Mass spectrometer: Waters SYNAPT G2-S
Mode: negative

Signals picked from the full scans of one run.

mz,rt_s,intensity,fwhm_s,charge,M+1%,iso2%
621.326,407,1.2e3,4,-,-,-
362.071,407,8.4e2,9,-,-,-
421.161,407,7.3e2,17,-,-,-
275.129,407,6.8e2,9,-,-,-
248.128,407,5.9e2,9,-,-,-
239.128,407,5.9e2,5,-,-,-
443.226,407,4.3e2,8,-,-,-
247.011,407,4.2e2,13,-,-,-
411.240,407,3.3e2,6,-,-,-
347.189,407,2.8e2,9,-,-,-
599.344,408,4.3e3,4,-,-,-
363.150,408,1.4e3,5,-,-,-
409.185,408,1.2e3,9,-,-,-
402.156,408,8.2e2,4,-,-,-
371.206,408,4.9e2,5,-,-,-
367.012,408,3.4e2,14,-,-,-
382.195,408,3.0e2,16,-,-,-
255.160,409,3.7e3,3,-,-,-
497.076,409,8.7e2,24,-,-,-
397.221,409,5.8e2,4,-,-,-
499.177,409,4.3e2,21,-,-,-
211.134,409,3.9e2,12,-,-,-
317.033,409,3.8e2,8,-,-,-
271.061,409,3.4e2,7,-,-,-
394.005,409,3.3e2,8,-,-,-
199.080,410,4.5e3,4,-,-,-
341.160,410,3.4e3,4,-,-,-
330.138,410,1.8e3,6,-,-,-
454.154,410,1.7e3,4,-,-,-
162.022,410,1.5e3,7,-,-,-
213.022,410,1.1e3,9,-,-,-
213.149,410,1.0e3,5,-,-,-
296.187,410,6.6e2,8,-,-,-
487.306,410,6.3e2,10,-,-,-
391.176,410,5.1e2,9,-,-,-
314.051,410,3.7e2,9,-,-,-
383.207,410,3.5e2,9,-,-,-
974.193,410,2.4e2,15,-,-,-
229.144,411,2.8e3,4,-,-,-
399.202,411,2.6e3,3,-,-,-
439.196,411,1.3e3,5,-,-,-
294.110,411,1.3e3,5,-,-,-
385.086,411,1.2e3,6,1,20,-
375.015,411,1.1e3,7,-,-,-
500.227,411,1.1e3,29,-,-,-
415.096,411,9.2e2,6,-,-,-
295.154,411,6.4e2,10,-,-,-
169.122,411,6.2e2,5,-,-,-
402.170,411,5.8e2,5,-,-,-
368.154,411,5.4e2,10,-,-,-
328.219,411,5.0e2,7,-,-,-
153.019,411,3.4e2,66,-,-,-
472.983,411,2.9e2,6,-,-,-
412.178,411,2.6e2,11,-,-,-
955.454,412,4.2e3,11,1,42,17
453.286,412,3.8e3,3,1,21,-
242.140,412,3.2e3,3,-,-,-
264.126,412,7.0e2,8,-,-,-
449.222,412,6.8e2,10,-,-,-
429.249,412,6.5e2,11,-,-,-
298.053,412,4.9e2,9,-,-,-
552.255,412,4.6e2,8,-,-,-
368.150,412,4.2e2,8,-,-,-
152.011,412,4.1e2,5,-,-,-
293.101,412,4.1e2,4,-,-,-
666.320,412,2.6e2,7,-,-,-
327.108,413,9.8e2,11,-,-,-
547.238,413,6.2e2,3,-,-,-
351.108,413,5.1e2,22,-,-,-
475.267,413,4.5e2,6,-,-,-
366.195,413,4.3e2,6,-,-,-
369.227,413,4.2e2,7,-,-,-
427.233,413,3.9e2,5,-,-,-
130.966,413,3.3e2,52,-,-,-
977.440,413,3.0e2,9,-,-,-
395.208,413,2.9e2,7,-,-,-
327.217,414,2.8e3,11,-,-,-
275.005,414,2.4e3,8,1,21,17
300.125,414,1.7e3,3,-,-,-
283.118,414,1.4e3,11,-,-,-
331.176,414,8.4e2,3,-,-,-
239.164,414,5.7e2,8,-,-,-
392.991,414,4.2e2,8,-,-,-
602.225,414,3.9e2,25,-,-,-
283.155,414,3.7e2,48,-,-,-
436.070,414,2.6e2,6,-,-,-
397.060,415,2.0e3,8,1,22,-
271.154,415,1.5e3,10,-,-,-
431.228,415,9.1e2,9,-,-,-
367.140,415,7.8e2,14,-,-,-
393.193,415,7.6e2,7,-,-,-
500.728,415,6.6e2,22,-,-,-
358.168,415,5.6e2,7,-,-,-
377.162,415,5.6e2,9,-,-,-
281.176,415,5.0e2,9,-,-,-
463.200,415,3.9e2,8,-,-,-
443.231,415,3.5e2,19,-,-,-
266.139,417,2.7e3,5,-,-,-
417.212,417,9.8e2,5,-,-,-
228.160,417,6.4e2,7,-,-,-
262.145,417,4.6e2,11,-,-,-
195.139,417,3.4e2,6,-,-,-
486.091,417,3.3e2,31,-,-,-
418.222,417,2.6e2,10,-,-,-
195.103,417,2.4e2,4,-,-,-
381.191,418,1.2e3,17,-,-,-
263.129,418,7.8e2,8,-,-,-
411.978,418,7.2e2,33,-,-,-
456.171,418,6.4e2,9,-,-,-
259.028,418,5.1e2,9,-,-,-
369.155,418,5.0e2,6,-,-,-
346.167,418,4.2e2,7,-,-,-
280.127,418,3.1e2,9,-,-,-
260.989,418,2.8e2,11,-,-,-
350.008,418,2.7e2,7,-,-,-
544.295,419,1.6e3,9,1,37,-
299.096,419,1.4e3,9,-,-,-
330.137,419,6.3e2,4,-,-,-
351.217,419,6.2e2,6,-,-,-
349.202,419,5.8e2,8,-,-,-
281.141,419,5.0e2,6,-,-,-
276.128,419,3.9e2,12,-,-,-
985.466,419,2.8e2,5,-,-,-
356.153,420,8.3e2,7,1,38,-
331.249,420,7.3e2,7,-,-,-
367.176,420,7.2e2,17,-,-,-
347.185,420,4.4e2,9,-,-,-
297.116,420,4.1e2,8,-,-,-
341.198,420,3.7e2,9,-,-,-
147.045,420,3.3e2,33,-,-,-
180.912,420,3.1e2,19,-,-,-
157.087,421,2.7e3,10,-,-,-
241.017,421,1.1e3,8,-,-,-
453.286,421,1.1e3,4,-,-,-
279.160,421,6.5e2,11,-,-,-
602.230,421,3.7e2,13,1,60,-
535.053,421,3.4e2,10,-,-,-
383.025,421,3.0e2,14,-,-,-
279.124,422,1.3e3,17,-,-,-
285.170,422,1.2e3,5,-,-,-
301.165,422,1.2e3,3,-,-,-
347.165,422,7.4e2,9,-,-,-
429.156,422,6.8e2,6,-,-,-
353.195,422,4.4e2,6,-,-,-
395.007,422,3.3e2,13,-,-,-
427.199,422,3.1e2,13,-,-,-
258.039,422,2.5e2,18,-,-,-
164.071,423,9.4e2,22,-,-,-
310.202,423,9.1e2,3,-,-,-
393.156,423,5.4e2,8,-,-,-
325.202,423,4.4e2,14,-,-,-
183.139,423,3.4e2,21,-,-,-
287.045,423,2.6e2,12,-,-,-
238.144,424,2.2e3,9,-,-,-
376.997,424,1.3e3,9,1,29,-
653.264,424,9.7e2,4,1,44,-
262.108,424,7.8e2,7,-,-,-
338.043,424,4.0e2,9,-,-,-
317.070,424,3.3e2,15,-,-,-
348.185,424,3.2e2,25,-,-,-
265.108,424,2.9e2,23,-,-,-
360.189,424,2.8e2,10,-,-,-
261.113,424,2.6e2,11,-,-,-
238.146,425,9.6e2,7,-,-,-
359.186,425,6.8e2,9,-,-,-
501.323,425,6.5e2,5,-,-,-
322.046,425,4.5e2,8,-,-,-
387.165,425,4.1e2,10,-,-,-
471.590,425,3.4e2,18,-,-,-
391.151,425,2.6e2,27,-,-,-
549.234,426,2.1e3,3,-,-,-
297.040,426,5.1e2,11,-,-,-
327.091,426,5.0e2,11,-,-,-
301.083,426,4.7e2,8,-,-,-
346.987,426,4.4e2,7,-,-,-
309.132,426,4.1e2,11,-,-,-
315.053,426,2.7e2,12,-,-,-
250.145,427,1.4e3,13,-,-,-
319.123,427,7.6e2,11,1,24,-
351.056,427,6.4e2,6,-,-,-
252.125,427,5.1e2,6,-,-,-
441.212,427,4.6e2,13,-,-,-
309.208,427,4.1e2,9,-,-,-
514.073,427,3.4e2,21,-,-,-
270.171,429,3.8e3,7,-,-,-
427.071,429,3.0e3,8,1,22,-
268.155,429,8.9e2,5,-,-,-
319.121,429,7.4e2,13,1,25,-
395.139,429,7.0e2,8,-,-,-
308.126,429,6.0e2,6,-,-,-
313.075,429,4.3e2,9,-,-,-
381.028,429,4.2e2,26,-,-,-
311.114,429,2.6e2,9,-,-,-
329.233,430,2.9e3,5,1,13,-
264.123,430,1.6e3,5,-,-,-
411.203,430,1.3e3,5,-,-,-
553.102,430,1.3e3,20,-,-,-
365.197,430,8.9e2,6,-,-,-
328.121,430,7.6e2,4,-,-,-
281.045,430,6.6e2,10,-,-,-
349.039,430,5.6e2,8,-,-,-
323.187,430,4.1e2,8,-,-,-
279.019,430,3.7e2,9,-,-,-
361.128,430,3.1e2,10,-,-,-
367.212,430,3.0e2,12,-,-,-
666.318,430,3.0e2,9,-,-,-
371.174,430,2.9e2,8,-,-,-
291.038,430,2.5e2,8,-,-,-
275.005,431,2.9e3,10,1,12,12
295.155,431,2.5e3,6,-,-,-
277.021,431,2.1e3,11,-,-,-
225.149,431,1.8e3,5,-,-,-
361.002,431,1.6e3,7,-,-,-
226.145,431,1.4e3,4,-,-,-
344.153,431,1.3e3,27,1,22,-
289.021,431,1.2e3,9,1,21,-
307.191,431,7.3e2,7,-,-,-
526.038,431,5.4e2,38,-,-,-
337.165,431,4.3e2,12,-,-,-
361.143,431,3.9e2,7,-,-,-
375.181,431,2.9e2,13,-,-,-
501.315,431,2.7e2,6,-,-,-
283.061,432,1.7e3,8,1,20,-
425.182,432,1.2e3,9,-,-,-
323.151,432,5.3e2,12,-,-,-
162.022,432,3.4e2,7,-,-,-
555.107,432,3.2e2,9,-,-,-
180.913,432,2.9e2,31,-,-,-
328.123,433,2.1e3,7,-,-,-
342.138,433,1.9e3,18,1,22,-
582.273,433,7.1e2,6,-,-,-
353.197,433,6.3e2,5,-,-,-
461.255,433,6.0e2,4,-,-,-
263.128,433,5.2e2,11,-,-,-
391.013,433,4.0e2,6,-,-,-
547.015,433,3.2e2,37,-,-,-
530.074,433,3.1e2,11,-,-,-
195.139,434,3.0e3,5,-,-,-
333.192,434,1.9e3,5,-,-,-
554.106,434,5.4e2,25,-,-,-
283.118,434,4.0e2,5,-,-,-
296.186,434,3.9e2,10,-,-,-
257.014,434,3.4e2,14,-,-,-
634.235,434,3.0e2,13,-,-,-
278.024,434,2.7e2,13,-,-,-
451.269,434,2.5e2,5,-,-,-
270.171,435,2.1e3,3,-,-,-
525.035,435,1.9e3,49,-,-,-
231.033,435,7.4e2,11,-,-,-
377.233,435,4.2e2,6,-,-,-
314.108,435,4.0e2,12,-,-,-
391.176,435,3.2e2,18,-,-,-
212.002,435,2.5e2,13,-,-,-
484.276,435,2.5e2,13,-,-,-
228.160,436,1.6e3,7,-,-,-
240.161,436,1.2e3,5,-,-,-
288.000,436,7.0e2,10,-,-,-
395.207,436,6.7e2,7,-,-,-
312.128,436,3.7e2,9,-,-,-
267.066,437,4.3e3,8,1,17,-
252.042,437,1.7e3,7,1,21,-
174.956,437,6.0e2,48,-,-,-
407.175,437,5.8e2,5,-,-,-
175.040,437,4.7e2,8,-,-,-
223.039,437,4.1e2,7,-,-,-
367.015,437,2.7e2,8,-,-,-
413.182,438,4.0e3,4,-,-,-
226.145,438,3.6e3,8,-,-,-
252.160,438,1.8e3,6,-,-,-
254.996,438,1.4e3,8,1,17,-
223.170,438,7.5e2,4,-,-,-
253.107,438,7.4e2,7,-,-,-
175.024,438,5.2e2,5,-,-,-
195.045,438,4.5e2,9,-,-,-
407.170,438,3.9e2,26,-,-,-
383.025,438,3.5e2,11,-,-,-
237.149,438,3.2e2,8,-,-,-
535.056,438,2.6e2,11,-,-,-
356.155,438,2.6e2,6,-,-,-
300.126,438,2.5e2,12,-,-,-
322.116,438,2.5e2,7,-,-,-
496.275,439,2.1e3,9,1,36,-
253.144,439,1.8e3,13,1,16,-
377.033,439,1.5e3,7,1,22,-
365.197,439,1.0e3,5,-,-,-
311.186,439,9.1e2,6,-,-,-
199.996,439,8.8e2,62,-,-,-
393.028,439,7.0e2,9,-,-,-
195.069,439,5.4e2,7,-,-,-
297.077,439,5.1e2,6,-,-,-
369.193,441,5.2e2,7,-,-,-
393.156,441,5.2e2,11,-,-,-
251.095,441,4.4e2,19,-,-,-
413.219,442,1.1e3,7,-,-,-
533.234,442,8.8e2,6,-,-,-
283.025,442,3.3e2,11,-,-,-
471.587,442,2.5e2,12,-,-,-
309.134,443,2.9e3,8,1,13,-
364.997,443,2.7e3,9,1,16,11
407.008,443,2.5e3,9,1,23,-
264.124,443,2.5e3,4,-,-,-
380.975,443,2.1e3,8,1,23,16
227.129,443,1.4e3,4,-,-,-
470.187,443,6.7e2,11,-,-,-
314.053,443,5.7e2,11,-,-,-
376.997,443,4.6e2,6,-,-,-
301.018,443,4.0e2,8,-,-,-
367.213,443,3.2e2,9,-,-,-
354.038,443,2.9e2,8,-,-,-
281.141,443,2.6e2,7,-,-,-
573.132,443,2.5e2,26,-,-,-
283.061,444,3.8e3,5,-,-,-
491.158,444,2.8e3,3,-,-,-
353.124,444,2.8e3,9,1,13,-
285.040,444,2.5e3,9,1,16,-
207.069,444,1.2e3,14,-,-,-
501.166,444,8.3e2,8,-,-,-
193.087,444,7.6e2,6,-,-,-
485.327,444,7.0e2,3,-,-,-
268.037,444,4.6e2,6,-,-,-
354.125,444,4.5e2,10,-,-,-
541.028,444,4.1e2,21,-,-,-
327.050,444,3.0e2,8,-,-,-
302.142,444,2.5e2,10,-,-,-
1113.553,445,2.5e3,5,1,65,14
447.240,445,1.1e3,6,-,-,-
530.068,445,4.7e2,11,-,-,-
526.041,445,3.9e2,6,-,-,-
588.213,445,2.9e2,22,-,-,-
499.308,446,2.7e3,5,-,-,-
1067.545,446,2.7e3,4,1,73,28
481.175,446,4.0e2,6,-,-,-
409.187,446,3.6e2,9,-,-,-
471.085,446,3.6e2,29,-,-,-
953.437,446,3.0e2,40,-,-,-
357.142,446,2.5e2,5,-,-,-
305.138,446,2.4e2,11,-,-,-
350.169,447,5.6e2,17,-,-,-
400.996,447,5.5e2,13,-,-,-
267.029,447,3.3e2,8,-,-,-
371.079,447,2.8e2,5,-,-,-
239.036,447,2.8e2,11,-,-,-
207.138,447,2.5e2,7,-,-,-
284.033,448,2.4e3,11,-,-,-
319.117,448,6.1e2,7,-,-,-
637.299,448,4.7e2,6,-,-,-
367.176,448,4.7e2,7,-,-,-
366.003,448,2.8e2,6,-,-,-
403.190,448,2.7e2,7,-,-,-
513.071,449,1.9e3,63,-,-,-
525.247,449,1.2e3,7,1,23,-
349.040,449,1.0e3,7,-,-,-
233.118,449,5.9e2,7,-,-,-
1037.539,450,1.2e3,5,1,24,-
290.143,450,1.2e3,11,1,19,-
277.144,450,7.9e2,5,-,-,-
361.166,450,7.3e2,13,1,21,-
1083.543,450,5.6e2,4,-,-,-
777.372,450,3.0e2,7,-,-,-
403.174,452,5.2e2,7,-,-,-
624.319,452,3.6e2,11,-,-,-
370.169,452,2.5e2,8,-,-,-
251.090,452,2.5e2,7,-,-,-
365.034,453,3.5e3,8,1,22,-
311.223,453,3.2e3,6,1,22,-
349.166,453,2.7e3,20,-,-,-
285.077,453,1.7e3,7,1,22,-
183.102,453,1.4e3,10,1,21,-
329.106,453,1.2e3,7,1,16,-
403.178,453,8.2e2,8,-,-,-
193.089,453,6.9e2,12,-,-,-
313.240,453,4.9e2,8,-,-,-
353.107,453,3.6e2,8,-,-,-
954.445,453,2.6e2,29,-,-,-
351.181,454,2.7e3,6,1,20,-
313.112,454,5.6e2,9,-,-,-
313.062,454,5.5e2,24,-,-,-
400.088,454,3.7e2,11,-,-,-
277.107,454,3.6e2,6,-,-,-
358.134,455,5.7e2,10,-,-,-
335.186,455,4.8e2,9,-,-,-
314.108,455,3.8e2,9,-,-,-
547.020,455,3.1e2,11,-,-,-
487.238,455,2.5e2,11,-,-,-
529.066,456,1.6e3,72,-,-,-
389.269,456,8.2e2,5,-,-,-
359.063,456,6.9e2,8,1,29,-
921.482,456,5.5e2,4,-,-,-
309.101,457,8.4e2,16,-,-,-
315.253,457,4.3e2,6,-,-,-
294.140,457,3.2e2,9,-,-,-
343.049,457,2.8e2,14,-,-,-
281.102,457,2.5e2,8,-,-,-
309.171,458,5.0e2,10,-,-,-
283.986,458,3.1e2,14,-,-,-
309.207,459,9.0e2,6,-,-,-
311.150,459,5.2e2,6,-,-,-
571.040,459,2.5e2,24,-,-,-
343.212,460,1.1e3,6,-,-,-
365.197,460,8.9e2,13,-,-,-
